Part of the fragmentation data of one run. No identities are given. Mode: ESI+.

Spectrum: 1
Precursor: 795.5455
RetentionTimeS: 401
mass: [184.0728, 469.2661, 795.5473]
y: [3, 2, 100]

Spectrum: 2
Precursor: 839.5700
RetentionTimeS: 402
mass: [177.1184, 184.0743, 462.0616, 839.5728]
y: [7, 8, 4, 100]

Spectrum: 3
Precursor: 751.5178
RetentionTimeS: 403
mass: [133.0878, 168.1083, 184.0712, 249.0399, 283.1774, 405.2034, 540.0036, 751.5199]
y: [1, 1, 2, 1, 1, 1, 1, 100]

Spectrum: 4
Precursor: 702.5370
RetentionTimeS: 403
mass: [133.0860, 134.0911, 136.9746, 161.1170, 177.0793, 177.1133, 184.0739, 195.1279, 221.1351, 327.2098, 503.3049, 504.3103, 644.0079, 702.5319]
y: [100, 14, 5, 5, 5, 68, 16, 5, 12, 7, 35, 10, 24, 7]

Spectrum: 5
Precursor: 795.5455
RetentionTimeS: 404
mass: [135.1168, 184.0747, 441.9177, 544.0294, 602.0129, 663.4660, 729.9382, 795.5386]
y: [4, 5, 4, 5, 6, 4, 6, 100]

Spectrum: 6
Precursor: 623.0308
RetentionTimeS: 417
mass: [331.9539, 351.9606, 393.9708, 413.9777, 415.9735, 455.9885, 457.9830, 475.9938, 477.9893, 540.0062, 541.0087, 558.0173, 559.0187, 623.0325]
y: [9, 10, 19, 13, 14, 16, 7, 24, 40, 100, 11, 32, 6, 97]

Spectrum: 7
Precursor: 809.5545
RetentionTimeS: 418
mass: [125.0027, 136.0966, 177.1241, 184.0699, 339.2817, 497.1860, 711.9265, 809.5584]
y: [5, 4, 4, 26, 3, 4, 3, 100]

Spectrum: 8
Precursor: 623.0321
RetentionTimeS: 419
mass: [289.9434, 331.9537, 351.9616, 393.9699, 413.9767, 415.9736, 455.9875, 457.9829, 475.9939, 477.9889, 540.0064, 541.0121, 558.0178, 623.0319]
y: [6, 12, 9, 20, 15, 14, 20, 6, 24, 37, 100, 12, 31, 95]

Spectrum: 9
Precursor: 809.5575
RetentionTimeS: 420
mass: [133.0659, 133.0925, 184.0732, 477.1109, 809.5608]
y: [4, 4, 37, 3, 100]

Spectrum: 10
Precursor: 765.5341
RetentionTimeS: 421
mass: [149.1322, 184.0715, 193.1141, 221.1408, 322.0524, 341.1742, 765.5337]
y: [2, 4, 3, 2, 2, 2, 100]

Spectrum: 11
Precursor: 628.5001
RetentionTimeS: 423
mass: [124.9855, 131.0732, 133.0851, 177.1107, 178.1169, 221.1399, 297.1414, 301.1309, 353.2520, 415.2545, 416.2464, 531.2991, 547.2666, 625.0311]
y: [7, 9, 100, 56, 13, 14, 7, 6, 7, 81, 9, 9, 8, 10]

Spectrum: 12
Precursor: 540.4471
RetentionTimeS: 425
mass: [132.0764, 133.0864, 134.0918, 177.1121, 195.1303, 221.1421, 223.1547, 239.1470, 256.2567, 283.1754, 327.1996, 328.2098, 479.3508, 480.3509]
y: [5, 100, 9, 64, 9, 14, 5, 8, 7, 19, 84, 21, 18, 5]

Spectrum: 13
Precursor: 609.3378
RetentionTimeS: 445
mass: [97.0959, 145.1129, 184.0744, 191.0777, 283.0942, 283.2721, 329.1760, 346.1888, 347.1865, 348.1914, 365.1986, 516.3190, 609.3418]
y: [6, 6, 4, 4, 4, 6, 11, 7, 4, 5, 5, 4, 100]

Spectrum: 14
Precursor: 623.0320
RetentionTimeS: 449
mass: [289.9424, 290.9281, 331.9525, 351.9604, 393.9700, 413.9758, 415.9717, 455.9867, 475.9928, 477.9901, 540.0063, 541.0114, 558.0168, 623.0321]
y: [8, 7, 10, 10, 22, 15, 12, 20, 22, 39, 98, 11, 31, 100]

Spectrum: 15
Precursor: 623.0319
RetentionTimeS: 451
mass: [289.9439, 331.9547, 351.9593, 393.9699, 413.9767, 415.9720, 455.9872, 457.9830, 475.9925, 477.9884, 540.0059, 541.0087, 558.0160, 623.0316]
y: [6, 10, 6, 22, 16, 16, 21, 6, 21, 35, 100, 11, 30, 89]

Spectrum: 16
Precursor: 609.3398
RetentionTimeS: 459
mass: [135.0845, 177.1127, 283.2673, 594.4048, 607.3257, 609.3372]
y: [4, 4, 7, 4, 4, 100]

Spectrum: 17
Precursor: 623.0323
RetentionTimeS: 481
mass: [289.9435, 331.9531, 351.9592, 393.9710, 413.9763, 415.9725, 455.9862, 457.9851, 475.9935, 477.9899, 540.0071, 541.0082, 558.0182, 623.0335]
y: [7, 10, 9, 19, 14, 14, 22, 6, 26, 37, 99, 11, 30, 100]

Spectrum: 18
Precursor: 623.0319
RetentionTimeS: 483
mass: [269.9375, 331.9542, 351.9605, 393.9712, 413.9766, 415.9730, 455.9879, 457.9820, 475.9943, 477.9894, 540.0068, 541.0107, 558.0173, 623.0327]
y: [6, 9, 7, 23, 15, 14, 20, 7, 22, 35, 100, 10, 34, 97]

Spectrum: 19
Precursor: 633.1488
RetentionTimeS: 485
mass: [167.0548, 223.0634, 224.0665, 225.0452, 227.0424, 286.0052, 287.0042, 299.0686, 300.0490, 301.0558, 302.0606, 355.0741, 357.0701, 633.1506]
y: [6, 16, 11, 21, 9, 12, 9, 11, 7, 18, 11, 11, 21, 100]

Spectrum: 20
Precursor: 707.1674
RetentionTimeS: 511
mass: [167.0569, 223.0669, 224.0629, 225.0683, 299.0633, 301.0645, 355.0733, 356.0689, 357.0706, 359.0421, 361.0238, 374.1005, 375.0826, 707.1655]
y: [8, 13, 6, 9, 12, 12, 13, 6, 13, 5, 5, 6, 4, 100]

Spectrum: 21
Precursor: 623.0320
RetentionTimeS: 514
mass: [289.9440, 331.9540, 351.9599, 393.9700, 413.9759, 415.9737, 455.9873, 457.9853, 475.9931, 477.9890, 540.0066, 541.0098, 558.0171, 623.0314]
y: [7, 9, 7, 20, 13, 14, 21, 6, 21, 35, 97, 13, 33, 100]

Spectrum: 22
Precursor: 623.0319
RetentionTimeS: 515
mass: [289.9431, 331.9533, 351.9599, 393.9697, 413.9763, 415.9743, 455.9872, 457.9855, 475.9931, 477.9888, 540.0059, 541.0087, 558.0168, 623.0321]
y: [6, 12, 9, 24, 15, 14, 20, 6, 23, 39, 100, 12, 36, 94]

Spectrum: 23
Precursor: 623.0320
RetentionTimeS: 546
mass: [289.9438, 331.9550, 351.9600, 393.9693, 413.9747, 415.9720, 455.9873, 457.9829, 475.9936, 477.9890, 540.0057, 541.0093, 558.0167, 623.0324]
y: [7, 9, 8, 16, 12, 12, 18, 6, 21, 33, 100, 9, 32, 95]

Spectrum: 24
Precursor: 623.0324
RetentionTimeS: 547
mass: [289.9429, 331.9538, 351.9594, 393.9702, 413.9761, 415.9731, 455.9860, 457.9825, 475.9935, 477.9889, 540.0057, 541.0097, 558.0156, 623.0317]
y: [8, 10, 7, 17, 13, 12, 18, 5, 22, 36, 100, 12, 32, 98]

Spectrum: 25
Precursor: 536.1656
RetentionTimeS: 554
mass: [167.0561, 239.0933, 281.0522, 281.2968, 282.2806, 283.0296, 283.2793, 299.0621, 299.3054, 300.0616, 301.0592, 302.0620, 344.9746, 415.0389]
y: [46, 14, 10, 19, 92, 9, 14, 100, 12, 34, 14, 10, 22, 16]

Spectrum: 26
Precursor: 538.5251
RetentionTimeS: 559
mass: [109.1019, 123.1171, 135.1173, 252.2693, 264.2687, 265.2746, 266.2755, 281.2928, 282.2788, 283.2850, 299.3042, 300.3083, 363.1620, 371.1624]
y: [3, 4, 5, 22, 100, 19, 5, 14, 100, 15, 9, 8, 3, 4]

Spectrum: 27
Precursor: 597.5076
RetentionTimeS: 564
mass: [239.0193, 310.3152, 311.3153, 368.9934, 597.5080]
y: [6, 9, 13, 6, 100]

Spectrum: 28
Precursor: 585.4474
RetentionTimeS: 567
mass: [119.0853, 125.1282, 165.0972, 177.1351, 209.0863, 245.9276, 280.2776, 310.3103, 393.9719, 558.0156, 585.4492]
y: [5, 3, 3, 3, 3, 4, 5, 5, 3, 22, 100]

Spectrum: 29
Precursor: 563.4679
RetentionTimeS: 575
mass: [107.0502, 163.1136, 191.1050, 207.0995, 209.1176, 210.1208, 231.1395, 237.1144, 282.2787, 283.2838, 299.3103, 310.3123, 311.3107, 327.3335]
y: [11, 13, 10, 15, 100, 18, 9, 38, 42, 10, 12, 37, 11, 10]

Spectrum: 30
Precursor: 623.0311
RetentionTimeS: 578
mass: [289.9443, 331.9530, 351.9605, 393.9713, 413.9770, 415.9720, 455.9875, 457.9831, 475.9932, 477.9897, 540.0062, 541.0094, 558.0161, 623.0321]
y: [6, 11, 8, 22, 15, 14, 20, 6, 22, 36, 100, 12, 35, 99]

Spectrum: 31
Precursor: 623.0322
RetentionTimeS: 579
mass: [289.9442, 331.9549, 351.9592, 393.9707, 413.9786, 415.9722, 455.9877, 457.9820, 475.9939, 477.9895, 540.0056, 541.0076, 558.0160, 623.0322]
y: [7, 11, 9, 21, 16, 14, 21, 7, 23, 40, 100, 11, 36, 94]

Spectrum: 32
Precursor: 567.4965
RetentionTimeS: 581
mass: [95.0862, 227.0507, 281.2981, 282.2801, 283.2801, 295.1656, 299.3050, 309.3296, 310.3101, 311.3165, 324.1178, 327.3285, 549.2648, 567.4960]
y: [3, 3, 11, 48, 10, 3, 12, 5, 32, 8, 3, 5, 3, 100]

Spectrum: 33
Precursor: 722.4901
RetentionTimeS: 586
mass: [439.2019, 495.2645, 496.2689, 497.2736, 551.3282, 552.3302, 553.3337, 607.3900, 608.3937, 609.3972, 663.4530, 664.4554, 665.4594, 685.4349]
y: [17, 89, 26, 4, 100, 35, 6, 83, 32, 7, 41, 19, 5, 21]

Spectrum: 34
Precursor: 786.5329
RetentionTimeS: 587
mass: [123.0900, 124.0871, 125.0850, 439.2013, 495.2661, 496.2684, 551.3268, 552.3350, 553.3351, 607.3909, 608.3962, 609.4036, 663.4521, 664.4557]
y: [7, 100, 11, 5, 41, 9, 47, 18, 5, 37, 19, 5, 24, 7]

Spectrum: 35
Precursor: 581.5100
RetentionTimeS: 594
mass: [95.0850, 110.0699, 125.1322, 193.1158, 199.1662, 264.2711, 280.2775, 282.2754, 283.2794, 299.2983, 311.3104, 324.2903, 581.5118]
y: [4, 4, 4, 5, 4, 4, 4, 10, 5, 4, 4, 9, 100]

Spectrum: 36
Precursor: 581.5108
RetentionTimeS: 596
mass: [95.0877, 139.0698, 285.2470, 296.2984, 341.2002, 581.5081]
y: [4, 3, 3, 3, 3, 100]

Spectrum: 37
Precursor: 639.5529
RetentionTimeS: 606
mass: [116.0726, 133.9691, 284.2698, 637.5360, 639.5554]
y: [7, 5, 4, 7, 100]

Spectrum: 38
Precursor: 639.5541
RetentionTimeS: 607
mass: [115.9649, 124.0871, 151.0769, 196.9881, 309.2578, 332.2290, 622.0349, 637.5369, 639.5529]
y: [6, 6, 6, 5, 6, 6, 6, 16, 100]

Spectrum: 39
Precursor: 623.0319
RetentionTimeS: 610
mass: [289.9425, 331.9522, 351.9603, 393.9715, 413.9759, 415.9725, 455.9887, 457.9835, 475.9930, 477.9895, 540.0062, 541.0104, 558.0171, 623.0333]
y: [5, 9, 6, 19, 11, 10, 19, 5, 18, 38, 100, 11, 33, 97]

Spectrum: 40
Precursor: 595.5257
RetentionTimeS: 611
mass: [177.1142, 193.1894, 213.0835, 310.3112, 311.3159, 312.3339, 327.3388, 593.3920, 593.5111, 595.5247]
y: [5, 5, 5, 42, 6, 5, 14, 6, 7, 100]

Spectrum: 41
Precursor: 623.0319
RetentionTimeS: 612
mass: [289.9449, 331.9543, 351.9630, 353.9539, 393.9713, 413.9766, 415.9715, 455.9873, 475.9928, 477.9908, 540.0054, 541.0117, 558.0167, 623.0331]
y: [5, 9, 9, 5, 19, 13, 12, 17, 21, 32, 95, 10, 30, 100]

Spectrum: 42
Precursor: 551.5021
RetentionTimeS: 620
mass: [133.9714, 282.2681, 283.2843, 368.0514, 369.1552, 549.3482, 551.5021]
y: [5, 4, 6, 3, 3, 7, 100]

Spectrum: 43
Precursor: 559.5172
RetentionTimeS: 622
mass: [167.0401, 204.9946, 258.1059, 280.2509, 308.2953, 364.1009, 380.3473, 559.5132]
y: [5, 11, 5, 6, 17, 4, 4, 100]

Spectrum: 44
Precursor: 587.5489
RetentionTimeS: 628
mass: [175.0370, 219.0258, 543.1834, 558.0134, 585.5297, 587.5452]
y: [5, 6, 5, 6, 15, 100]

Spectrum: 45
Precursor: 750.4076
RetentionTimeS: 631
mass: [693.3452, 694.3524, 695.3627, 709.3815, 710.3837, 711.3833, 712.3809, 713.3804, 727.3946, 747.5509, 750.4055]
y: [2, 2, 1, 100, 46, 51, 13, 1, 1, 1, 2]

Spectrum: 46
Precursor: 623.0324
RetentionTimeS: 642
mass: [289.9410, 331.9553, 351.9596, 353.9560, 393.9707, 413.9789, 415.9710, 455.9846, 475.9930, 477.9898, 540.0071, 541.0037, 558.0167, 623.0319]
y: [13, 12, 7, 9, 26, 14, 19, 23, 29, 41, 100, 13, 33, 99]

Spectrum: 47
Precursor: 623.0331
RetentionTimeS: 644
mass: [289.9428, 331.9530, 393.9720, 413.9787, 415.9703, 455.9891, 457.9799, 475.9960, 477.9907, 540.0071, 541.0158, 558.0153, 621.4199, 623.0322]
y: [12, 15, 21, 15, 13, 20, 9, 21, 44, 100, 7, 30, 8, 96]

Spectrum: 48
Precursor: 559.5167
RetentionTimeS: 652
mass: [169.1170, 190.9753, 213.0034, 222.0218, 261.1367, 427.2674, 557.4401, 559.5178]
y: [6, 6, 5, 5, 5, 5, 5, 100]

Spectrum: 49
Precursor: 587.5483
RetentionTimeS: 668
mass: [115.9672, 135.0023, 204.0611, 236.9295, 313.1257, 353.1972, 587.5497]
y: [4, 6, 4, 4, 4, 4, 100]

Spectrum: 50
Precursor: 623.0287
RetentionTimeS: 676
mass: [331.9523, 333.9542, 351.9595, 393.9740, 413.9720, 415.9783, 455.9831, 475.9905, 477.9931, 540.0042, 541.0004, 558.0154, 621.4214, 623.0331]
y: [11, 14, 14, 20, 16, 15, 15, 18, 42, 100, 11, 35, 12, 99]

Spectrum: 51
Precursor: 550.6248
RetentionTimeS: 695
mass: [155.9723, 176.0701, 179.0683, 203.1119, 298.3425, 330.2017, 381.1270, 550.6257]
y: [5, 5, 6, 6, 9, 5, 5, 100]

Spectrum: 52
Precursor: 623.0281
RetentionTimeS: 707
mass: [290.9328, 331.9517, 351.9632, 353.9463, 393.9714, 415.9755, 455.9877, 475.9925, 477.9857, 540.0037, 541.0029, 558.0134, 621.4122, 623.0344]
y: [12, 10, 16, 11, 21, 19, 20, 13, 27, 100, 15, 34, 22, 75]

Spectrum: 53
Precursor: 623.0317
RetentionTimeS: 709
mass: [125.9916, 289.9470, 393.9746, 413.9788, 415.9677, 416.9593, 455.9855, 475.9977, 477.9875, 540.0063, 541.0161, 558.0183, 621.4246, 623.0289]
y: [12, 13, 19, 12, 13, 9, 14, 14, 27, 100, 13, 33, 14, 70]

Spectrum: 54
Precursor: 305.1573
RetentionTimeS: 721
mass: [212.2375, 213.2361, 303.1439, 305.1558]
y: [23, 4, 5, 100]

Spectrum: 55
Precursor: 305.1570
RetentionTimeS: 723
mass: [166.9895, 212.2360, 305.1584]
y: [3, 3, 100]

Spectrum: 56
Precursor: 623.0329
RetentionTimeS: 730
mass: [289.9443, 331.9510, 351.9616, 393.9722, 413.9785, 415.9741, 455.9836, 475.9943, 477.9876, 540.0073, 541.0134, 558.0142, 621.4182, 623.0318]
y: [10, 11, 7, 22, 9, 17, 16, 26, 37, 84, 13, 27, 7, 100]

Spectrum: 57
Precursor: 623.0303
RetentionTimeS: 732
mass: [158.9653, 216.9240, 226.9530, 291.9403, 351.9594, 393.9710, 413.9783, 415.9698, 455.9915, 475.9911, 477.9884, 540.0090, 558.0192, 623.0335]
y: [13, 28, 24, 12, 14, 33, 13, 14, 19, 28, 36, 100, 32, 93]

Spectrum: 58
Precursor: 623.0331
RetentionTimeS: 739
mass: [289.9448, 331.9544, 351.9584, 393.9681, 413.9778, 415.9715, 455.9875, 457.9811, 475.9911, 477.9897, 540.0056, 541.0067, 558.0167, 623.0321]
y: [6, 13, 5, 24, 14, 17, 17, 6, 22, 41, 100, 13, 25, 100]

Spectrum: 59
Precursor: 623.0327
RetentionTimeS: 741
mass: [289.9420, 331.9531, 351.9593, 393.9694, 413.9753, 415.9729, 455.9855, 457.9829, 475.9962, 477.9904, 540.0063, 541.0052, 558.0150, 623.0316]
y: [6, 13, 10, 21, 15, 13, 16, 6, 25, 37, 91, 9, 35, 100]

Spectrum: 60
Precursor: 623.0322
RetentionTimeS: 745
mass: [289.9432, 331.9538, 351.9589, 393.9707, 413.9759, 415.9727, 455.9873, 457.9825, 475.9931, 477.9896, 540.0057, 541.0073, 558.0161, 623.0314]
y: [6, 10, 10, 24, 11, 11, 20, 7, 20, 37, 99, 11, 32, 100]

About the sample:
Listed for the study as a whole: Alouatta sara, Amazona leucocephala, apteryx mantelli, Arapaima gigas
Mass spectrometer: maXis
Method: Kinetex Polar C18, qTOF maXis, positive mode
Extract: methanol, 6x diluted
Title: FB-IIN-GNPS Bile acids animal extracts 88 pos
